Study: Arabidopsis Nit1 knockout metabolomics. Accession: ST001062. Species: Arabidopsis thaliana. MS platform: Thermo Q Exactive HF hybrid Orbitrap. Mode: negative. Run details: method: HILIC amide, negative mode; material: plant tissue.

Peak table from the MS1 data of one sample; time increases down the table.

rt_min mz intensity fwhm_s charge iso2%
7.30 160.0606 7.8e6 3 1 1
7.33 133.0495 5.2e6 2 - -
7.36 89.0231 1.8e7 3 - -
7.40 61.9870 4.5e7 3 - -
7.41 217.0294 8.8e6 13 - -
7.41 133.0495 6.0e6 5 - -
7.42 71.0125 1.0e7 7 - -
7.43 71.0125 7.3e6 2 1 1
7.44 215.0323 2.7e7 13 - -
7.44 133.0495 7.2e6 4 1 2
7.45 242.0516 3.4e7 13 - -
7.45 113.0232 1.4e7 11 1 -
7.46 179.0553 6.2e7 12 1 1
7.46 61.9870 4.4e7 5 - -
7.46 89.0231 3.0e7 5 1 -
7.46 71.0125 1.1e7 4 1 -
7.46 225.0613 1.0e7 12 1 2
7.46 161.0446 9.7e6 12 1 1
7.46 143.0339 7.7e6 9 1 -
7.46 119.0338 7.0e6 11 - -
7.46 101.0232 5.9e6 12 - -
7.46 340.1250 4.5e6 3 1 -
7.47 89.0232 2.7e7 3 1 -
7.47 212.0594 6.4e6 3 1 4
7.48 188.0558 5.0e6 11 - -
7.51 61.9870 3.6e7 3 - -
7.52 450.0571 5.8e6 3 1 13
7.53 254.0154 4.4e6 3 1 -
7.59 71.0125 4.6e6 4 - -
7.59 149.0445 2.0e7 3 - -
7.60 112.9844 4.8e7 4 1 1
7.62 105.0181 4.8e6 2 - -
7.63 179.0553 5.2e7 7 1 1
7.63 225.0612 1.9e7 6 1 2
7.63 113.0232 1.1e7 5 1 -
7.63 161.0446 7.8e6 7 1 1
7.63 71.0125 7.4e6 3 - -
7.63 101.0232 6.9e6 4 - -
7.63 143.0339 5.2e6 3 1 -
7.64 89.0231 2.3e7 3 1 1
